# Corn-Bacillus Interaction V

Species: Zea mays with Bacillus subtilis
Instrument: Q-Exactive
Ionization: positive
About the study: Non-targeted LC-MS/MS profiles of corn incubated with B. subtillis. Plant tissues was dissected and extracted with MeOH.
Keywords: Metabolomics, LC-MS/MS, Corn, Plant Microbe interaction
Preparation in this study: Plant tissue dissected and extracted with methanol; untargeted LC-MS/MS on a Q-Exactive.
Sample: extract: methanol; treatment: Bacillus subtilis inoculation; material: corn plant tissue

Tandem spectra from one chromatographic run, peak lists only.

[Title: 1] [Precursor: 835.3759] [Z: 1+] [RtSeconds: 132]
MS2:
495.2882	34
494.2845	342
493.2810	1000
476.2525	38
465.2575	23
464.2543	57
450.2383	32
266.0898	26
265.0858	137
251.0703	47
229.2026	55
214.1916	36
155.1179	80
129.1403	23
119.0493	31
112.1123	29
100.0758	33
98.0975	42

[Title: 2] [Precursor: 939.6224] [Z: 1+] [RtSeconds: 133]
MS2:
600.8267	33
516.2770	122
515.2620	1000
493.2888	60
449.1140	131
204.8482	30

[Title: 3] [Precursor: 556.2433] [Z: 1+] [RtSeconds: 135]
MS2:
311.1322	149
309.1116	282
211.0965	795
193.0885	150
187.0757	195
181.0886	369
179.0728	285
175.0779	260
167.0704	429
163.0755	763
161.0597	405
151.0775	239
149.0620	166
147.0460	144
137.0598	1000
131.0494	412
119.0492	282
85.0293	145

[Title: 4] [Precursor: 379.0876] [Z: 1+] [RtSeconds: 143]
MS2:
379.0884	218
216.0271	101
186.0502	112
169.0473	1000
158.0551	108
157.0474	485
141.0523	568
139.0368	135
128.0446	219
127.0367	372
125.0210	369
114.0293	132
113.0210	567
107.0104	109
97.0262	597
96.0183	484
95.0104	505
83.0106	209

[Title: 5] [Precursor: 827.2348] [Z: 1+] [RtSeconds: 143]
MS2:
440.1166	278
410.1029	307
409.0981	1000
379.0876	402
246.0372	276
231.0475	335
230.0425	141
186.0496	131
185.0421	378
169.0472	280
157.0473	177
141.0523	136
128.0445	119
125.0210	128
113.0209	165
97.0261	150
96.0183	149
95.0104	127

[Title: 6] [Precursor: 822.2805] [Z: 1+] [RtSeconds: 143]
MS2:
447.3478	29
435.1259	26
257.0846	34
256.0815	261
226.0712	83
225.0618	105
224.0556	390
224.0354	25
197.0640	114
196.0605	1000
195.0520	27
194.0450	129
181.0369	113
167.0558	30
166.0500	349
164.0344	25
153.0568	66
137.0474	25

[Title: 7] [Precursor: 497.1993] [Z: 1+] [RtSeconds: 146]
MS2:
497.1993	1000
453.3528	62
337.1630	83
335.1521	53
331.1329	19
309.0642	20
269.1010	41
251.0903	84
250.0851	75
205.0476	102
183.0317	46
165.0209	220
149.0255	62
140.0696	44
127.0400	27
109.0294	46
97.0294	20
85.0293	46

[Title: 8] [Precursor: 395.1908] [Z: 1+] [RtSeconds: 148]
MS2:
307.1121	347
235.0985	457
233.1192	249
233.0831	381
231.0537	198
185.0453	311
147.0828	657
145.0520	256
129.1293	1000
127.0409	849
111.1184	756
109.0300	411
105.0197	697
99.0451	230
97.0297	286
87.0088	302
85.0296	774
81.0343	150

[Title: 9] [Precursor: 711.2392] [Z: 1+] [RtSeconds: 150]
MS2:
581.2587	37
518.8458	28
396.1155	29
391.1342	156
375.1008	103
350.1240	56
349.1173	472
331.1065	256
325.1218	29
308.1147	137
307.1060	1000
290.1044	34
289.1008	203
237.0318	56
219.0198	37
177.0095	32
127.0406	30
98.9761	32

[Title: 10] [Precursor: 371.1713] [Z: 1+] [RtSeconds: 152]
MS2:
371.1692	684
211.1307	670
211.0988	103
210.1218	131
210.0851	50
209.1150	1000
209.0795	357
203.0557	48
193.0523	44
185.0449	227
175.0782	45
147.0457	56
145.0515	56
127.0392	72
124.0885	54
105.0710	47
97.0293	49
85.0291	47

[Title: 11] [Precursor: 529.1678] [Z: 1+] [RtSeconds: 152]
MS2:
487.2730	82
409.2290	75
369.2247	394
368.2180	105
367.2162	618
367.1729	109
340.8934	45
319.0784	298
233.0803	207
232.0709	1000
228.1379	50
177.0573	82
140.0701	308
131.0713	87
127.0401	175
120.9589	44
109.0295	71
85.0293	94

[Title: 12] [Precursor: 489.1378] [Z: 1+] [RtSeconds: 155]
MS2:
489.1373	1000
459.1337	21
327.2168	14
279.0472	118
257.0137	14
233.0762	82
232.0709	253
217.0487	12
177.0565	22
167.0347	13
166.0522	44
140.0684	243
127.0404	16
118.0700	12
109.0295	11
107.0500	19
97.0295	15
85.0290	21

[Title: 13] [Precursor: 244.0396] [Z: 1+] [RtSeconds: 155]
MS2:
216.0218	206
215.0258	50
199.0129	40
198.0076	1000
197.0151	184
179.9968	196
169.0884	109
167.1091	48
128.0238	40
123.0819	51
121.1026	106
116.9870	40
109.1024	54
98.9760	46
91.0546	46
86.0974	108
85.0292	115
81.0709	106

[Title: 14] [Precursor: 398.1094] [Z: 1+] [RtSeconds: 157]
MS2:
237.1136	91
235.0980	49
196.0714	63
195.0653	498
178.0583	100
177.0549	1000
169.0149	20
145.0289	132
143.0350	31
129.0561	56
111.0450	32
101.0604	21
97.0295	56
85.1019	21

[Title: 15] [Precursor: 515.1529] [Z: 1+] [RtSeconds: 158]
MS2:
515.1535	1000
497.2794	37
353.1978	62
335.2235	50
233.0810	112
232.0744	257
217.0498	34
194.0452	243
177.0573	35
166.0515	45
143.0719	98
140.0699	157
127.0403	112
109.0298	138
103.0395	37
97.0292	36
86.0974	53
85.0292	41

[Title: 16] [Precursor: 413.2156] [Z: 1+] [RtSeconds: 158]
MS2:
371.1093	38
329.0973	135
327.0793	36
289.1046	261
253.1416	96
252.1288	154
251.1255	1000
251.0900	25
233.1555	33
203.0555	21
127.0405	29
105.0700	63
104.9924	95

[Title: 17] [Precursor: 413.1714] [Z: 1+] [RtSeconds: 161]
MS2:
371.1121	21
357.1940	24
329.1020	81
289.1039	167
253.1452	57
252.1286	161
251.1255	1000
251.1004	46
133.1020	39
133.0876	29
105.0705	25
104.9934	58
89.0598	88
85.0294	25

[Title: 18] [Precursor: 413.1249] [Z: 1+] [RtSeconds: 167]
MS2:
413.1242	728
320.9296	46
253.1437	46
252.1318	90
251.1260	1000
235.0994	53
231.0155	51
217.1250	57
217.0899	47
127.0402	74
123.1182	67
120.0821	88
109.0299	57
103.0401	56
89.0606	66
87.0447	82
86.0972	60
85.0295	44

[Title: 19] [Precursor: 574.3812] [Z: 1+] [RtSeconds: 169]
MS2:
506.6758	24
447.3533	39
425.3306	24
368.2771	48
367.2701	407
356.7637	26
233.1778	51
193.1454	27
175.1338	266
140.0683	1000
131.0714	24
121.0296	48
117.0911	470
115.0769	26
109.0292	27
95.0863	32
86.0971	26
83.9667	23

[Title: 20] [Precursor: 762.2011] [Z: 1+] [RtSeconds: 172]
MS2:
734.4092	48
422.0819	82
421.0690	342
404.0701	206
403.0600	1000
314.7140	42
240.1466	46
137.0614	46
98.1049	44

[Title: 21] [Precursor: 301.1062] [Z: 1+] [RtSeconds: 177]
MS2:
301.1074	409
270.0888	37
269.0834	112
261.1879	46
255.1154	56
254.9360	41
241.0881	43
237.9117	57
236.9242	60
165.1432	38
162.0652	128
161.0599	1000
137.0615	168
133.0657	61
123.1178	48
105.0707	54
84.9606	127
81.0706	42

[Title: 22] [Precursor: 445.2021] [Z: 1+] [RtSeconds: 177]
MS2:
445.2016	1000
417.8083	76
402.8420	65
401.2154	502
362.2933	62
359.2068	75
284.1573	68
283.1884	110
283.1557	553
170.0596	64
143.0876	66
140.0690	166
133.0871	65
127.0400	132
121.1025	267
119.0501	69
89.0606	121
85.0289	93

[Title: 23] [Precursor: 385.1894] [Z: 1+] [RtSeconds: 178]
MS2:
385.1859	1000
250.9424	155
232.9318	227
225.1139	45
224.1371	37
223.1341	284
223.0948	441
202.1092	40
193.1409	43
189.0930	46
160.1825	42
135.8621	39
133.1026	44
127.0399	57
123.1181	39
102.0926	177
95.0864	49
81.0706	41

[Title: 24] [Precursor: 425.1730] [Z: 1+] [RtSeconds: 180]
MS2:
408.1744	22
407.1715	91
295.1099	126
265.1407	150
263.1292	85
261.1266	98
250.9419	22
232.9322	69
220.9364	26
218.0813	198
202.1095	52
149.0764	142
148.0473	100
147.0442	1000
127.0409	20
123.1181	65
119.0505	25

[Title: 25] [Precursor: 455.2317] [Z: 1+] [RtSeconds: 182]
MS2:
455.2321	205
395.1725	41
394.1650	321
295.1897	57
295.1559	143
294.1780	46
293.1765	190
293.1427	64
277.0879	72
254.2630	38
238.1300	129
237.1231	481
177.0576	124
127.0400	38
123.1178	41
121.0850	49
120.0809	1000
107.0503	52

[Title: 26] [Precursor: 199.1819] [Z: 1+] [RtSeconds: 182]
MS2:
199.1807	316
176.9745	111
176.0162	88
159.9714	84
158.9616	362
158.0054	116
153.9561	273
146.9615	705
135.9456	336
131.9743	171
128.9509	1000
125.9612	119
125.0027	269
106.9919	155
100.0759	253
90.9487	93
88.9685	173
83.0865	93

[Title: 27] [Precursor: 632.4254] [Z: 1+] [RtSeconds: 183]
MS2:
575.1459	26
574.4249	21
447.3540	29
426.3204	80
425.3116	346
381.4047	23
367.2757	26
296.8608	22
251.1864	43
233.1744	133
175.1331	470
140.0696	87
118.0956	84
117.0911	1000
115.0766	85
101.0974	26
99.0811	39

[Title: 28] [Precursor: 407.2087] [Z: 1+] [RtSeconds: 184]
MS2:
407.2051	1000
247.1338	169
245.1178	51
245.0816	58
242.1482	37
231.9379	32
229.1834	43
229.1461	33
211.1348	66
195.9170	34
183.1403	33
165.1307	32
127.0398	55
123.0816	36
90.9776	42
89.0605	50
85.0290	75
80.9486	51

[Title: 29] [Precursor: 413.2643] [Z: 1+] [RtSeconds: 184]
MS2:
408.0843	34
322.9424	40
301.1447	55
288.0046	38
253.1413	1000
217.1253	206
214.7995	36
203.0674	35
202.0599	424
171.1188	56
131.0856	387
127.0402	36
111.0450	39
89.0607	193
87.0446	50
86.0977	36

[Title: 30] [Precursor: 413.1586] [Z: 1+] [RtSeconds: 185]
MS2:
366.0965	113
301.1447	215
282.9095	124
253.1455	908
251.1287	190
242.2591	127
217.1250	209
202.0603	1000
131.0872	771
109.1498	111
105.0192	134
89.0606	500
81.0708	134

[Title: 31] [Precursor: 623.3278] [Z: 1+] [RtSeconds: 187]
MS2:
623.3265	637
552.3189	95
552.2371	27
551.3021	177
462.2756	296
461.2724	1000
390.2538	142
389.2516	702
281.1770	21
127.0394	23
121.0293	25

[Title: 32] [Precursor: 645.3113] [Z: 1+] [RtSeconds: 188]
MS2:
645.3073	1000
488.5894	30
483.2657	121
319.0731	31
273.7060	26
265.9427	25
261.7548	26
237.8553	32
140.0695	53
131.0704	436

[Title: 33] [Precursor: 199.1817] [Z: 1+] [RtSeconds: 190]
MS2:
199.1805	296
176.9745	115
158.9616	347
158.0051	111
153.9562	270
149.9869	83
146.9615	747
135.9455	336
131.9744	214
128.9508	1000
125.9613	126
125.0027	264
107.9518	87
106.9930	103
100.0759	277
95.0866	81
88.9686	214
81.0708	89

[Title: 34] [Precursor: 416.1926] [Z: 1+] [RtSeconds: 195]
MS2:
416.1971	186
345.1919	24
232.9307	20
219.1411	22
134.1049	120
133.1013	1000

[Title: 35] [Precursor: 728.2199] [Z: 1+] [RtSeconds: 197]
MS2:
555.2645	32
447.3544	36
277.0750	136
230.2064	28
207.0681	117
194.0480	116
191.0724	52
182.0471	31
178.0510	57
173.0610	48
166.0503	416
154.0500	690
148.0494	133
147.0442	1000
136.0405	44
127.0404	137
119.0500	46
109.0294	42

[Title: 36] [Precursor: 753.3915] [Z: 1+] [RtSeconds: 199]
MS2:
753.3925	1000
694.7794	68
692.4026	94
691.4059	243
668.1440	68
447.2981	64
427.0761	63
304.2378	62
256.8145	61
254.9350	61
194.0336	59
177.0573	65
147.0455	56
137.0600	58
86.0923	46

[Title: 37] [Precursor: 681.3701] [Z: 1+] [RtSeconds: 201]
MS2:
681.3670	851
675.3204	28
637.6149	29
610.3554	47
609.3472	208
603.7425	26
563.7461	26
521.3251	42
520.3187	325
519.3143	1000
505.2826	26
448.2954	175
447.2926	636
445.3103	24
244.1393	29
216.1756	26

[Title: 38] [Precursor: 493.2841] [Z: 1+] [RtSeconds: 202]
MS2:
493.2819	1000
476.2578	47
450.2441	48
266.0926	60
265.0854	273
251.0740	139
229.2062	149
212.1795	60
155.1200	224
132.0452	65
129.1396	52
120.0579	73
119.0501	132
98.0972	55
93.0556	77
89.0605	148
87.0449	51
81.0707	83

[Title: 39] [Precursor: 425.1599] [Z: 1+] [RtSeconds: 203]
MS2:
425.1583	1000
323.0197	22
288.9267	32
280.1050	24
263.1659	245
263.1370	40
250.9401	68
243.0179	24
232.9316	151
232.0739	33
220.9368	37
162.8068	21
98.8683	21
94.9877	21
91.0547	22
90.9772	45

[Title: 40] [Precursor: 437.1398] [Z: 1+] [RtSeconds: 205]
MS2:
349.0658	43
334.3217	37
277.1405	351
265.7286	31
231.1001	209
203.1043	59
189.0862	386
164.0660	33
149.0251	145
147.0037	100
146.9099	36
140.0692	43
130.0876	139
109.1019	41
104.9924	1000
95.0861	63
89.0602	44
85.0650	37

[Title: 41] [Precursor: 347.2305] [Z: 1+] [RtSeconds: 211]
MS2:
347.2298	1000
312.1076	50
256.9061	55
220.2233	47
202.1086	91
143.0956	53
123.1181	91
95.0865	66
85.0293	61
84.0451	99
82.9457	79
81.0707	83
80.9486	67
80.0231	40

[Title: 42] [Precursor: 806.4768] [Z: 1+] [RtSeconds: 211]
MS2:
596.9622	32
483.3638	121
447.3546	116
309.2318	35
291.2208	46
233.1786	163
175.1331	490
145.0519	118
127.0407	263
118.0955	47
117.0911	1000
115.0768	99
109.0296	88
103.0401	143
99.0813	32
99.0449	33
97.0290	48
85.0296	105

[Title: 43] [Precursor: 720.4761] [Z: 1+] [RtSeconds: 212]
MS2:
541.3928	57
448.3558	24
447.3475	95
349.2637	23
291.2167	53
251.1891	26
234.1810	28
233.1749	175
176.1364	45
175.1330	448
140.0681	86
118.0944	65
117.0911	1000
115.0766	93
101.0973	38
99.0814	39
97.0655	24
85.0293	23

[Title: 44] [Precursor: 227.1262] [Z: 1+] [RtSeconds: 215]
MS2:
227.1291	1000
186.9586	51
181.9532	178
170.0833	201
163.9402	224
163.0038	53
162.0081	228
155.0593	54
144.9928	50
143.9984	49
137.0978	39
135.9461	42
128.9520	44
109.1024	51
102.9713	39
90.9767	497
84.9599	297
81.0707	44

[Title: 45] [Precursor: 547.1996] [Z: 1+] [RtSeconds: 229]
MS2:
384.1599	96
383.1488	447
368.1310	82
353.1051	24
351.1276	83
337.1081	31
323.1310	36
263.1076	34
231.1034	68
229.0888	50
196.1813	22
167.0728	130
148.0495	122
148.0383	22
147.0440	1000
119.0507	116
107.0501	87
91.0550	23

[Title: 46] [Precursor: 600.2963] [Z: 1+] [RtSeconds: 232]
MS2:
455.2500	72
454.2450	316
453.2418	1000
385.1821	62
384.1714	124
351.2247	52
350.2156	160
344.1468	83
282.1516	183
242.1208	195
231.0473	67
224.1135	55
168.0864	52
147.1185	63
107.0866	72
95.0864	86
93.0708	88
81.0700	108

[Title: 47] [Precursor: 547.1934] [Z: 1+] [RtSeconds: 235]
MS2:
384.1588	99
383.1487	380
369.1347	30
368.1310	71
352.1359	29
350.8994	27
308.1078	29
291.1054	28
290.0975	27
231.1042	43
229.0891	32
201.0558	24
177.0568	37
167.0725	85
148.0476	135
147.0441	1000
119.0504	125
90.9770	37

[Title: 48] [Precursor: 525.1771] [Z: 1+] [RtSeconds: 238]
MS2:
361.1289	125
334.1407	56
333.1338	154
330.1060	115
329.1019	295
301.1100	63
273.1164	32
208.0718	65
207.0650	529
181.0497	298
179.0704	161
167.0724	61
148.0476	110
147.0441	1000
119.0495	127
103.0396	32
102.0924	105
91.0548	52

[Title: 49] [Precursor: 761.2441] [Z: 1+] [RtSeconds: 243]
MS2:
576.5171	20
372.1226	63
371.1129	264
209.0838	20
207.0653	83
192.0805	23
191.0720	21
184.0739	91
181.0499	114
164.0108	44
148.0494	108
147.0441	1000
120.9673	23
119.0494	82
91.0549	24

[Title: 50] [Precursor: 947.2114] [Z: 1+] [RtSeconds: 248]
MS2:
571.1226	148
553.0989	307
419.0637	284
387.0668	168
377.0620	164
311.0488	131
293.0374	369
287.0456	210
275.0228	240
269.0328	412
251.0267	136
243.0182	203
201.0071	203
182.9990	153
178.0603	181
177.0547	1000
145.0284	236
109.0286	290

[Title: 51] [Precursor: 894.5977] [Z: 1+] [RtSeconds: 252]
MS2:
447.3524	60
430.2474	55
389.7618	60
254.8009	57
233.1764	65
175.1352	324
148.0487	73
147.0457	262
140.0702	50
118.0949	52
117.0910	1000
115.0763	82
99.1234	46

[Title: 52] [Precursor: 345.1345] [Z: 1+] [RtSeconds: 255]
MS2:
345.1357	259
315.1197	47
314.1116	365
313.1065	1000
313.0735	56
299.0930	59
295.1003	127
285.1164	138
270.0913	47
253.0900	145
241.2382	80
225.0944	92
202.1090	46
191.0729	202
177.0570	53
131.0508	150
123.1182	45
80.9484	84

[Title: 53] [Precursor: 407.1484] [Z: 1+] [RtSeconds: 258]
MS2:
220.9380	60
216.0728	79
215.0682	1000
185.0596	219
184.0500	440
109.0007	43
103.0398	70
97.0669	46
90.9772	101
81.0704	56
80.9489	204

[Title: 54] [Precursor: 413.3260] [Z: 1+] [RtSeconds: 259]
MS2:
413.3308	1000
346.0872	29
301.1428	51
182.1567	34
119.0867	47
97.0656	59
90.9774	36
86.0973	41
84.8866	29

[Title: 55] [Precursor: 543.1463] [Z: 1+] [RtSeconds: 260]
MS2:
543.1455	1000
387.4087	15
381.1313	141
374.9589	35
215.0710	67
193.0862	211
191.0727	80
167.0712	15
161.0598	573
159.0564	14
147.0450	24
133.0876	70
133.0650	161
105.0710	82
89.0606	69
88.0730	14
76.0511	12

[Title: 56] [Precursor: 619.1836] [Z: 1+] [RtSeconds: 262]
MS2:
596.1760	39
575.1494	124
574.1532	326
573.1504	1000
557.1516	43
556.1434	123
555.1400	395
538.1364	21
537.1284	72
511.2115	31
493.1921	78
404.9634	76
386.9516	60
133.0873	25
89.0606	39

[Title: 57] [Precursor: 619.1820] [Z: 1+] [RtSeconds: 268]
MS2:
591.1666	21
575.1511	138
574.1539	361
573.1500	1000
557.1420	43
556.1420	155
555.1394	525
537.1372	81
493.1948	100
404.9691	75
386.9596	74
289.0072	22

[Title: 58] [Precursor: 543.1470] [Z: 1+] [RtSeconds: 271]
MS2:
543.1456	1000
503.3175	37
486.8031	35
463.1971	40
422.7618	28
349.1150	37
320.3541	37
280.8929	28
261.0952	36
177.1153	32
168.9621	35
147.0455	99
133.9533	30
133.0871	49
102.0685	45
94.9221	28
89.0607	143
87.0446	38

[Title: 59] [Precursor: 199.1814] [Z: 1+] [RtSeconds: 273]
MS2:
199.1804	481
176.9744	128
158.9617	307
153.9561	181
149.9867	111
146.9614	580
141.0757	124
140.0721	108
135.9454	323
131.9744	218
128.9508	1000
125.9626	132
125.0040	112
114.9724	86
107.9517	135
100.0758	550
90.9483	49
88.9693	152

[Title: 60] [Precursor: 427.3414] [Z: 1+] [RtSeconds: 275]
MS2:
427.3399	1000
364.3874	63
343.1381	78
250.9421	77
247.9955	58
232.9313	136
151.0773	67
133.0648	692
126.1258	54
109.1028	59
97.0295	281
94.1314	51
89.0606	61
86.8805	55
86.0974	68

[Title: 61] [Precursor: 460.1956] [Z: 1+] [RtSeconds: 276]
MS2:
415.1645	80
414.1623	281
410.1684	48
409.1573	205
396.1581	46
393.1542	65
392.1493	228
391.1466	1000
391.0981	42
373.1356	106
119.0872	32

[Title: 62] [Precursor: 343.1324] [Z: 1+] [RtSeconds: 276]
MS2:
343.1313	867
313.1069	1000
295.0994	73
285.1142	64
283.1024	66
268.1286	83
267.1056	68
253.0891	64
191.0734	207
147.0454	97
133.0871	61
131.0500	102
123.1180	86
95.0165	58
89.0608	71
79.9904	44

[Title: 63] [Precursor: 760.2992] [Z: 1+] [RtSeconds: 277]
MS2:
576.5138	41
575.5176	121
384.1526	161
383.1494	821
368.1288	50
351.1297	108
291.1057	39
276.0806	43
231.1045	49
185.0794	119
184.0736	845
167.0720	86
148.0487	73
147.0443	1000
125.0008	34
119.0501	76
107.0496	33
86.0972	42

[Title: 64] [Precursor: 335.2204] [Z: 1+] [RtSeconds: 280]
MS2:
335.2193	650
242.1426	93
162.0691	24
136.0525	1000
124.1121	260
123.1182	154
95.0864	23
93.0702	22
81.0709	69

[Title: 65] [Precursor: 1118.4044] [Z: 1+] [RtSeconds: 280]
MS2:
563.1942	104
400.1543	62
399.1444	164
381.1341	91
368.1290	45
367.1171	94
349.1130	39
339.1287	60
307.1005	45
246.0844	94
245.0809	777
245.0582	41
181.0521	63
167.0704	136
148.0474	91
147.0442	1000
119.0492	89
91.0551	48

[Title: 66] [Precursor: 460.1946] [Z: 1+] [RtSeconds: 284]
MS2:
415.1643	45
414.1629	210
410.1687	30
409.1574	174
396.1529	45
393.1445	68
392.1502	218
391.1464	1000
391.0737	29
373.1344	123
337.1221	30
119.0856	61

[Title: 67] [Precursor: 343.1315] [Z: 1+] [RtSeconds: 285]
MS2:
343.1322	344
313.1064	298
297.1228	181
295.1006	54
293.2125	40
251.0817	160
191.0715	47
178.0884	90
150.0573	81
147.0443	116
133.0491	55
132.0445	1000
123.1179	29
109.1022	41
95.0863	30
95.0167	32
89.0603	35
81.0708	58

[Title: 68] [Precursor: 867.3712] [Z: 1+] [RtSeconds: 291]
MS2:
455.1765	71
454.1700	280
453.1670	1000
438.2020	31
437.1926	151
184.0750	32
147.0452	34
140.0695	27
102.0918	21

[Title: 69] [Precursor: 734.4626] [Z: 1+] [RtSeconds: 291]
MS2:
623.5090	37
622.5021	61
621.4966	63
439.2049	22
438.1974	267
437.1936	1000
437.1382	45
184.0762	123
178.0609	23
177.0573	81
147.0443	80
134.9818	146
95.0862	21

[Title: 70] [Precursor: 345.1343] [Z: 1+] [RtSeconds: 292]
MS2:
345.1332	171
315.1146	58
314.1111	348
313.1066	1000
313.0725	48
299.0957	56
298.0876	35
295.0960	161
285.1116	124
284.1028	52
281.0851	38
270.0933	40
267.1010	91
253.0901	90
225.0909	96
191.0703	202
159.0460	39
131.0509	178

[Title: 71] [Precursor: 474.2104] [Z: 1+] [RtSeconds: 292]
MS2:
429.1806	53
428.1777	204
424.1837	29
423.1721	163
412.1313	30
410.1760	33
407.1617	50
406.1656	229
405.1623	1000
405.1111	37
388.1635	35
387.1521	130
351.1363	20
335.2599	39
135.0807	40
119.0857	145

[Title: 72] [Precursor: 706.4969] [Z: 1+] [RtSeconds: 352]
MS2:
664.4570	114
663.4535	295
608.3942	150
607.3909	458
577.5103	54
576.5068	92
552.3315	139
551.3281	446
497.2723	33
496.2689	270
495.2657	1000
440.2066	154
439.2031	689
384.1438	81
383.1407	404
327.0775	160
95.0855	38
81.0700	37

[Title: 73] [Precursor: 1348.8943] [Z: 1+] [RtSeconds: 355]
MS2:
687.4422	169
686.4391	749
685.4357	1000
663.4528	42
607.3916	68
576.5099	26
575.5029	107
551.3298	75
496.2697	27
495.2661	165
439.2038	86
383.1401	48
95.0856	33

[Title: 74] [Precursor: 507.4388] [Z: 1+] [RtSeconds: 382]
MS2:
507.4391	1000
435.9606	34
350.2105	33
225.8620	33
208.0344	27
126.0704	38
126.0615	28
109.0337	27
108.0442	32
95.0861	55
89.0610	40
82.9073	27
81.0707	59
